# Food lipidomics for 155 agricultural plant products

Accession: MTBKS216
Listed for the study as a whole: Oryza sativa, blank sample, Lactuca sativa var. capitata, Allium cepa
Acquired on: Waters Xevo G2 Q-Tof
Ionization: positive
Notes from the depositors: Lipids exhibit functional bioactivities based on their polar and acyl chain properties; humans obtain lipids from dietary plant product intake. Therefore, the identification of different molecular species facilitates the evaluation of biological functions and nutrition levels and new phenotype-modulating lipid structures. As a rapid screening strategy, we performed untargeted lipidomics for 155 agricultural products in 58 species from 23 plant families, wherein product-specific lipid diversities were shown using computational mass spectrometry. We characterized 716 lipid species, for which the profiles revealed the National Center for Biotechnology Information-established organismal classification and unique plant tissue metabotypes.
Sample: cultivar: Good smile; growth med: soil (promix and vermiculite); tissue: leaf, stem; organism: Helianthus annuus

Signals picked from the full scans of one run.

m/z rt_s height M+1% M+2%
695.4711 656 5.0e2 - -
279.1616 656 3.5e2 - -
183.1485 656 3.2e2 - -
695.7486 656 5.0e2 - -
149.0226 657 9.3e2 - -
716.5106 657 3.2e2 - -
712.4868 657 9.4e2 61 -
169.1387 657 4.1e2 - -
147.9320 657 1.2e3 - -
128.1036 657 4.1e2 - -
719.4382 658 3.1e2 - -
188.9584 658 9.7e2 - -
893.5155 658 4.1e2 - -
129.0962 658 3.8e2 - -
142.1252 658 3.2e2 - -
183.1490 658 4.4e2 - -
895.5425 658 4.3e2 - -
758.5640 658 3.6e2 - -
916.9244 659 3.1e2 - -
872.5896 659 6.0e2 - -
695.4598 659 4.1e2 - -
118.0836 659 3.9e2 - -
536.4331 659 6.7e2 - -
874.8894 659 3.4e2 - -
714.4995 659 7.1e2 - -
167.0355 659 5.6e2 - -
169.1305 659 4.9e2 - -
691.5089 660 4.3e2 - -
130.0501 660 3.3e2 - -
894.5371 660 3.7e2 - -
155.1182 660 3.5e2 - -
149.9340 661 8.3e2 - -
852.8464 661 6.3e2 - -
691.5003 661 4.2e2 - -
139.1238 661 3.7e2 - -
871.5907 661 1.0e3 - -
712.4982 661 6.5e2 - -
183.1475 661 4.6e2 - -
536.4348 661 4.2e2 - -
241.1973 662 4.3e2 - -
188.9534 662 6.4e2 - -
853.8453 662 3.7e2 - -
716.5304 662 3.1e2 - -
169.1333 662 7.6e2 - -
758.5687 662 3.1e2 - -
894.5454 663 5.1e2 - -
691.5188 663 4.5e2 - -
873.5823 663 3.2e2 - -
714.5177 663 8.3e2 - -
893.5261 663 4.3e2 - -
782.5806 663 3.2e2 - -
149.0246 663 9.6e2 - -
190.9592 663 7.8e2 - -
338.3355 663 4.1e2 - -
129.1009 663 3.9e2 - -
690.5155 664 9.1e2 - -
688.4877 664 4.7e2 - -
151.1249 664 3.4e2 - -
852.8329 664 8.8e2 - -
690.4934 664 7.8e2 - -
872.5788 664 3.7e2 - -
756.5612 664 3.7e2 - -
279.1588 664 3.3e2 - -
871.5718 665 9.1e2 - -
719.4608 665 4.6e2 - -
697.4740 665 4.2e2 - -
714.5061 665 9.6e2 - -
171.1452 665 4.0e2 - -
190.9501 665 4.9e2 - -
871.5944 665 4.6e2 - -
207.1577 665 3.5e2 - -
188.9593 666 8.7e2 - -
1041.9868 666 3.2e2 - -
712.4717 666 4.8e2 - -
872.5891 667 4.1e2 - -
758.5772 667 4.1e2 - -
338.3420 667 3.4e2 - -
712.4993 667 5.4e2 - -
155.1180 667 4.3e2 - -
718.5363 667 4.2e2 - -
111.0851 667 3.6e2 - -
759.5726 667 3.3e2 - -
894.5504 668 3.4e2 - -
170.1323 668 8.0e2 - -
872.5741 668 6.3e2 - -
690.5034 668 9.1e2 67 -
871.5757 668 6.6e2 - -
190.9564 669 7.1e2 - -
241.1980 669 4.6e2 - -
279.1567 669 3.4e2 - -
167.0334 669 3.2e2 - -
577.5129 669 3.2e2 - -
941.9054 669 6.4e2 - -
536.4406 669 4.3e2 - -
183.1442 669 3.2e2 - -
190.9621 669 5.6e2 - -
170.1230 669 4.9e2 - -
695.4578 669 4.9e2 - -
713.4927 669 4.2e2 - -
982.9422 669 3.2e2 - -
149.0235 670 9.5e2 - -
536.4194 670 3.3e2 - -
338.3366 670 3.1e2 - -
689.4892 670 3.1e2 - -
129.1044 670 3.5e2 - -
717.4568 670 3.2e2 - -
118.0869 671 3.6e2 - -
716.5255 671 3.5e2 - -
688.4775 671 5.2e2 - -
279.1515 671 3.8e2 - -
149.9320 671 1.0e3 - -
139.1247 671 3.6e2 - -
940.8900 671 1.2e3 - -
712.5104 671 3.4e2 - -
183.1486 671 3.1e2 - -
719.4755 672 7.5e2 - -
392.2857 672 4.5e2 - -
714.5088 672 9.8e2 - -
125.1097 672 4.4e2 - -
756.5554 672 3.8e2 - -
696.4705 672 3.4e2 - -
167.0378 672 3.1e2 - -
139.0447 673 5.5e2 - -
129.1042 673 4.7e2 - -
760.5602 673 4.7e2 - -
715.5062 673 4.2e2 - -
575.4992 673 3.6e2 - -
852.8151 673 3.3e2 - -
690.5087 673 1.1e3 - -
688.4831 673 4.5e2 - -
852.8397 673 3.3e2 - -
892.5372 673 3.8e2 - -
756.5341 673 3.5e2 - -
893.5208 674 5.6e2 - -
695.4359 674 5.4e2 - -
169.1325 674 5.3e2 - -
941.9212 674 4.8e2 - -
149.0250 674 8.0e2 - -
853.8339 674 4.0e2 - -
536.4367 674 3.9e2 - -
409.3675 674 3.3e2 - -
111.0912 675 6.2e2 - -
871.5891 675 4.2e2 - -
695.4723 675 5.7e2 - -
853.8450 675 4.6e2 - -
766.7377 675 3.1e2 - -
391.2852 676 1.5e3 - -
671.4578 676 4.8e2 - -
688.4949 676 4.3e2 - -
1244.0553 676 9.4e2 - -
693.4256 676 3.3e2 - -
169.1370 676 4.7e2 - -
169.1316 676 5.6e2 - -
852.8292 676 3.5e2 - -
170.1305 677 1.1e3 - -
190.9583 677 7.2e2 - -
715.5032 677 3.8e2 - -
712.4941 677 8.2e2 72 -
410.3894 677 7.8e2 - -
171.1490 677 5.4e2 - -
893.5507 677 4.8e2 - -
1006.8841 677 4.6e2 - -
409.3799 677 1.4e3 - -
188.9595 677 9.8e2 - -
536.4264 677 5.6e2 - -
766.7393 677 5.0e2 - -
139.1235 677 3.3e2 - -
1246.0284 678 5.4e2 - -
715.5146 678 4.1e2 - -
1006.9248 678 3.1e2 - -
688.4861 679 8.1e2 - -
713.4920 679 4.2e2 - -
872.5793 679 4.9e2 - -
427.3702 679 3.8e2 - -
673.4885 679 3.6e2 - -
111.0957 679 3.5e2 - -
147.9323 679 9.6e2 - -
691.5144 679 7.8e2 - -
695.4623 680 4.6e2 - -
1245.0601 680 1.1e3 - -
1246.0814 680 3.4e2 - -
1197.1347 680 4.9e2 - -
766.7524 680 4.4e2 - -
167.0357 680 3.5e2 - -
713.5031 681 4.1e2 - -
871.5804 681 7.2e2 - -
207.1575 681 4.0e2 - -
717.4359 682 3.8e2 - -
719.4690 682 3.9e2 - -
758.5674 682 3.1e2 - -
575.5066 682 6.4e2 - -
171.1496 682 3.5e2 - -
1284.9607 683 3.8e2 - -
871.5681 683 6.4e2 - -
716.5066 683 3.7e2 - -
147.9287 683 8.9e2 - -
1287.0020 683 4.0e2 - -
691.5013 683 4.0e2 - -
1287.0416 684 4.0e2 - -
1284.0315 684 3.5e2 - -
1286.9810 684 4.2e2 116 -
1389.3008 684 6.0e2 - -
183.1496 684 3.4e2 - -
714.5019 685 9.7e2 - -
1285.0213 685 4.4e2 - -
241.2029 685 7.9e2 - -
890.8811 685 3.5e2 - -
719.4623 685 3.4e2 - -
167.0378 685 3.5e2 - -
716.5191 685 5.3e2 - -
1016.9513 686 4.3e2 - -
1198.1478 686 3.1e2 - -
149.0230 686 1.1e3 - -
715.5108 686 4.7e2 - -
170.1293 686 1.2e3 - -
695.4678 686 6.4e2 - -
139.1172 686 4.8e2 - -
207.1615 686 4.1e2 - -
279.1599 686 3.4e2 - -
188.9584 687 7.1e2 - -
1387.2997 687 5.5e2 - -
890.9050 687 4.3e2 - -
689.5005 687 3.3e2 - -
690.5073 687 1.4e3 - -
871.5698 687 7.5e2 46 12
114.0919 687 3.1e2 - -
695.4557 688 6.2e2 - -
871.5547 688 5.0e2 - -
876.0153 688 3.4e2 - -
147.9338 688 6.6e2 - -
713.5013 688 5.7e2 - -
169.1320 688 5.6e2 - -
128.1080 688 4.7e2 - -
1286.9809 688 4.2e2 - -
392.2946 688 4.1e2 - -
338.3427 688 3.5e2 - -
689.4901 688 3.2e2 - -
188.9641 689 4.4e2 - -
714.4829 689 5.3e2 - -
1286.0392 689 3.3e2 - -
690.5002 689 1.3e3 - -
147.9318 689 7.1e2 - -
338.3300 689 5.2e2 - -
893.5547 689 3.6e2 - -
673.4747 689 3.1e2 - -
715.5020 689 5.4e2 64 -
118.0867 690 4.4e2 - -
111.0918 690 5.4e2 - -
125.1074 690 3.6e2 - -
894.5585 691 5.8e2 - -
693.4560 691 3.4e2 - -
199.1675 691 3.2e2 - -
722.7783 691 6.1e2 - -
188.9626 691 3.9e2 - -
719.4704 691 3.4e2 - -
1387.3244 691 3.3e2 - -
943.9073 692 6.3e2 - -
715.5136 692 5.9e2 - -
690.5115 692 9.7e2 - -
695.4791 692 5.4e2 - -
1389.2925 692 4.5e2 - -
391.2846 692 1.4e3 - -
714.5089 692 9.8e2 - -
190.9541 692 6.1e2 - -
722.7699 692 5.8e2 - -
188.9547 692 4.7e2 - -
942.9101 693 6.1e2 - -
892.5443 693 3.6e2 - -
149.0221 693 1.1e3 - -
129.1038 693 3.9e2 - -
338.3404 693 3.8e2 - -
392.2781 693 3.8e2 - -
695.4763 694 6.1e2 - -
722.7869 694 4.9e2 - -
710.4727 694 4.3e2 - -
241.2021 694 4.2e2 - -
170.1274 694 9.9e2 - -
715.5244 694 3.3e2 - -
128.1042 694 3.3e2 - -
114.0905 694 3.3e2 - -
139.1185 695 5.8e2 - -
167.0318 695 5.4e2 - -
689.4951 695 3.7e2 - -
1388.2925 695 6.9e2 - -
147.9316 695 1.1e3 - -
169.1340 696 6.9e2 - -
129.1003 696 4.6e2 - -
1389.3230 696 3.8e2 - -
943.9175 696 3.1e2 - -
155.1155 696 5.3e2 - -
695.4512 696 3.7e2 - -
871.5877 696 8.9e2 - -
171.1474 696 6.3e2 - -
690.5093 697 1.1e3 - -
536.4406 697 6.2e2 25 -
880.8827 697 5.6e2 - -
893.5374 697 5.6e2 68 -
188.1974 697 3.3e2 - -
902.9291 697 3.2e2 - -
1387.2827 697 7.0e2 - -
780.5376 697 3.9e2 - -
167.0338 697 5.2e2 - -
688.4816 697 4.6e2 - -
872.5845 697 4.2e2 - -
695.4803 697 3.3e2 - -
114.0904 697 3.1e2 - -
712.4915 698 7.9e2 - -
241.2018 698 5.6e2 - -
207.1555 698 3.5e2 - -
710.4809 698 3.1e2 - -
188.9571 699 8.1e2 - -
880.8703 699 1.0e3 59 -
1388.2767 699 6.3e2 - -
130.0463 700 4.6e2 - -
392.2923 700 3.7e2 - -
696.4550 700 3.2e2 - -
758.5607 700 5.9e2 - -
183.1499 700 4.4e2 - -
111.0899 700 6.7e2 - -
881.8560 700 4.0e2 - -
391.2777 701 1.3e3 - -
713.4691 701 4.7e2 - -
872.5728 701 3.9e2 - -
536.4406 701 4.3e2 - -
167.0307 701 3.9e2 - -
758.5770 701 3.2e2 - -
693.4586 701 3.2e2 - -
170.1242 701 9.6e2 - -
169.1319 701 7.1e2 - -
871.5815 701 6.9e2 - -
575.5024 701 3.7e2 - -
716.5020 701 3.4e2 - -
1388.2900 702 6.5e2 - -
695.4661 702 5.5e2 - -
782.5643 702 3.1e2 - -
171.1500 702 3.6e2 - -
881.8930 703 4.7e2 - -
893.5512 703 4.4e2 - -
690.5133 703 9.2e2 - -
199.1672 703 4.3e2 - -
872.5602 704 8.1e2 - -
170.1325 704 6.1e2 - -
279.1559 704 5.3e2 - -
697.4781 704 3.7e2 - -
147.9295 704 1.0e3 - -
190.9568 704 6.1e2 - -
338.3354 704 4.0e2 - -
114.0903 704 3.7e2 - -
118.0877 705 4.0e2 - -
125.1060 705 3.8e2 - -
782.5754 705 3.8e2 56 -
880.8510 705 4.3e2 - -
871.5691 705 6.0e2 - -
695.4653 705 5.1e2 - -
894.5414 705 4.1e2 - -
188.9598 706 7.3e2 - -
129.1024 706 4.4e2 - -
1388.2876 706 3.6e2 - -
872.5806 706 3.1e2 - -
167.0341 707 4.9e2 - -
758.5589 707 4.2e2 - -
713.4849 707 3.1e2 - -
118.0816 707 3.9e2 - -
188.9565 707 6.9e2 - -
714.5146 707 5.9e2 - -
139.1232 707 4.5e2 - -
717.4456 707 3.1e2 - -
536.4401 708 5.3e2 - -
871.5655 708 4.9e2 - -
872.6248 708 3.2e2 - -
714.5016 708 8.6e2 - -
871.6107 708 3.4e2 - -
712.4692 708 3.3e2 - -
691.5339 708 3.1e2 - -
149.0215 708 8.3e2 - -
128.1063 708 3.7e2 - -
715.5072 709 4.0e2 - -
149.9295 710 1.0e3 - -
713.4991 710 3.4e2 - -
129.1035 710 3.1e2 - -
190.9558 710 7.6e2 - -
695.4819 710 4.5e2 - -
712.4960 711 7.3e2 - -
718.5365 711 3.4e2 - -
129.0946 711 3.4e2 - -
697.4844 711 3.2e2 - -
536.4486 711 6.4e2 - -
689.4965 711 4.3e2 - -
780.5562 711 3.1e2 - -
714.5131 711 8.4e2 - -
129.1014 711 5.7e2 - -
695.4637 711 5.2e2 - -
716.5144 711 4.7e2 - -
860.9240 711 3.2e2 - -
691.5216 711 3.1e2 - -
893.5360 712 6.5e2 - -
155.1108 712 3.4e2 - -
149.0236 713 7.7e2 - -
536.4363 713 3.2e2 - -
188.9573 713 9.0e2 - -
